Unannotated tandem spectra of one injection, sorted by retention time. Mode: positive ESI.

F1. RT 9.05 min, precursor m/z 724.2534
strong (>30%): 683.225 684.229 685.225
medium (5-30%): 667.196 686.225
weak (<5%): 101.071

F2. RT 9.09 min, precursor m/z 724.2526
strong (>30%): 683.228 684.228 685.227
medium (5-30%): 667.190 669.192 686.237
weak (<5%): 605.272 627.163 668.203 687.237 701.225

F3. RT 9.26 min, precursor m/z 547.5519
strong (>30%): 333.322 529.539 530.544 547.553
medium (5-30%): 334.327
weak (<5%): 185.204 235.103 242.205 292.295 335.327 357.210 494.000 529.461 531.542 545.546

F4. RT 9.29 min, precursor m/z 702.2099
strong (>30%): 223.062 299.060 355.066 356.066 359.029
medium (5-30%): 167.053 224.064 225.042 226.043 227.030 266.996 268.978 281.049 285.005 286.019 297.078 300.060 301.057 303.016 341.014 357.065 360.028 361.016 371.098 373.083 429.084 430.084 445.116

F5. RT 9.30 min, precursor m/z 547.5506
strong (>30%): 529.542 530.540 547.546
medium (5-30%): 223.994 235.089 254.285 286.163 319.308 333.327 334.330 357.202 529.632 531.538 545.369
weak (<5%): 115.033 161.071 177.086 184.074 193.171 282.079 334.367 335.312 357.137 412.238 482.321 486.368 511.856 545.337

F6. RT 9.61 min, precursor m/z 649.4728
strong (>30%): 649.468
medium (5-30%): 128.032 145.097 209.097 242.841 277.904 320.185 323.312 334.239 335.223 421.264 422.271 435.277 481.349 562.432 631.471
weak (<5%): 243.111 281.131 321.137 325.206 341.030 351.234 405.214 407.255 430.370 482.950 543.241 634.463

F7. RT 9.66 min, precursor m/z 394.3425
strong (>30%): 394.342
medium (5-30%): 134.096 322.252 323.256
weak (<5%): 105.038 105.068 128.034 133.038 133.085 135.100 158.083 171.023 179.137 226.067 248.134 251.169 252.173 256.098 267.164 268.173 281.171 308.203 313.204 320.326 324.259 324.307 340.197 379.304

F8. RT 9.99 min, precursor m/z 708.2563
strong (>30%): 667.232 668.234 669.227
medium (5-30%): 333.064 383.080 651.202 670.215 671.207 685.234 686.245 687.241 708.259
weak (<5%): 317.030 433.111 471.330 653.195

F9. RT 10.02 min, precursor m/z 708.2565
strong (>30%): 667.230 668.233 669.227
medium (5-30%): 611.176 651.205 652.204 653.203 668.727 670.225 671.211 685.249
weak (<5%): 333.067 383.083 433.120 434.123 472.350 687.253 708.251

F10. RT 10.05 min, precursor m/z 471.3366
strong (>30%): 104.991 471.338
medium (5-30%): 109.102 116.991 140.067 245.038 411.312 423.259 427.251 427.297 468.369 469.358
weak (<5%): 241.179

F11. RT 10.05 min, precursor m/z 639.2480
strong (>30%): 471.336 578.505
medium (5-30%): 104.994 226.052 284.258 411.316 447.287 472.340 579.510 580.506
weak (<5%): 90.979 106.001 119.084 120.958 175.093 185.977 216.950 284.209 390.220 437.761 438.293 471.477 485.276 571.277 636.433

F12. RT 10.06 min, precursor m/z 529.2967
strong (>30%): 471.337
medium (5-30%): 104.990 120.055 181.093 198.083 256.158 271.147 411.307 413.316 471.474 472.340 526.513
weak (<5%): 124.087 161.010 184.885 412.325 479.102

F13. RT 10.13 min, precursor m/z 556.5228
strong (>30%): 264.265
medium (5-30%): 252.265 253.264 265.269 282.275 538.518 539.515
weak (<5%): 226.251 256.261 266.247 266.277 270.281 283.278 284.296 301.302 312.246 519.498 520.508

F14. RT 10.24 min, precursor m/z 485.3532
strong (>30%): 119.006 485.350
medium (5-30%): 120.012 197.074 252.022 284.815 411.310 412.320 456.460
weak (<5%): 458.310

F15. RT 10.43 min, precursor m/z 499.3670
strong (>30%): 133.021 499.363
medium (5-30%): 134.033 135.006 151.037 411.313
weak (<5%): 208.884 211.131 220.132 246.098 284.809 375.796 418.294

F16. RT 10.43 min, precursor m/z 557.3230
strong (>30%): 133.022 499.369
medium (5-30%): 284.290 411.326 500.368
weak (<5%): 84.085 167.082 219.023 539.526 554.576 555.434

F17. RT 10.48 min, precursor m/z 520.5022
strong (>30%): 264.266
medium (5-30%): 175.051 182.956 190.899 213.120 232.020 233.231 252.268 256.265 265.267 266.275 282.279 283.279 483.182 518.287
weak (<5%): 95.079 176.039 265.115 297.064 327.110 441.808 501.286

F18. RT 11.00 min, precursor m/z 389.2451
strong (>30%): 389.243
medium (5-30%): 145.983 152.118 287.141 387.191 387.230 387.267
weak (<5%): 193.046 293.179

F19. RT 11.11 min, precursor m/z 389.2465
strong (>30%): 389.244
medium (5-30%): 273.174 387.194 387.227 387.264
weak (<5%): 162.056

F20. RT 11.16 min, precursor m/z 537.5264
strong (>30%): 282.275
medium (5-30%): 281.290 283.282 299.303
weak (<5%): 294.275 300.301

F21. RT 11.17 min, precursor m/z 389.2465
strong (>30%): 387.232 389.247
medium (5-30%): 162.048 331.205
weak (<5%): 208.091 333.008

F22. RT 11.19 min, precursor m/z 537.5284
strong (>30%): 282.276
medium (5-30%): 281.292 283.278 299.303
weak (<5%): 284.278 294.271 537.528

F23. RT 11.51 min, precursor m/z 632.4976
strong (>30%): 632.496
medium (5-30%): 95.083 139.072 151.074 166.154 202.121 217.041 217.148 295.111 350.174 364.196 366.203 399.074 565.569 616.475 617.476
weak (<5%): 154.084 184.885 191.104 232.124 244.162 251.127 353.189 401.165

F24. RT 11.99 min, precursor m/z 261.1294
strong (>30%): 261.129
medium (5-30%): 123.080 125.933 133.060 135.081 148.051 149.105 151.079 160.106 161.100 167.091 168.085 177.144 187.106 189.089 191.118 193.123 193.150 217.103 220.174 245.149 258.212 259.111

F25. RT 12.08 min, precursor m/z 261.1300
strong (>30%): 261.129
medium (5-30%): 119.051 119.066 121.073 132.090 147.104 149.083 164.109 188.147 189.092 192.159 199.158 205.126 207.127 225.104
weak (<5%): 108.077 134.092 145.063 174.106 177.105 179.106 184.079 188.081 200.119 201.137 204.101 218.159 259.110

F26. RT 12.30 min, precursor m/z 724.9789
strong (>30%): 701.960 703.958
medium (5-30%): 582.017 602.017 622.046 637.942 681.955 683.953 685.945 702.957 704.960 711.958 713.956 724.976
weak (<5%): 248.901 684.952

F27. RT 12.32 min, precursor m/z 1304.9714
strong (>30%): 701.961 703.959
medium (5-30%): 683.952 702.965 704.961 711.953 1304.978
weak (<5%): 681.955 685.943 713.956

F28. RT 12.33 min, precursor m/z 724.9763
strong (>30%): 701.961 703.961
medium (5-30%): 582.019 681.957 683.953 702.963 711.959
weak (<5%): 602.019 622.029 637.948 661.944 684.950 685.953 704.970 713.955

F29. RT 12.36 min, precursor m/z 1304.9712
strong (>30%): 701.959 703.962
medium (5-30%): 683.952 685.957 702.965 711.956 1304.972
weak (<5%): 681.951 684.981 704.963 713.955

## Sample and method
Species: Mus musculus
Mass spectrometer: impact
Method: C18 RP-UHPLC, Bruker Maxis Impact, positive ESI
Health: healthy
Extract: methanol-water (1:1)
Material: caecum tissue
Dataset: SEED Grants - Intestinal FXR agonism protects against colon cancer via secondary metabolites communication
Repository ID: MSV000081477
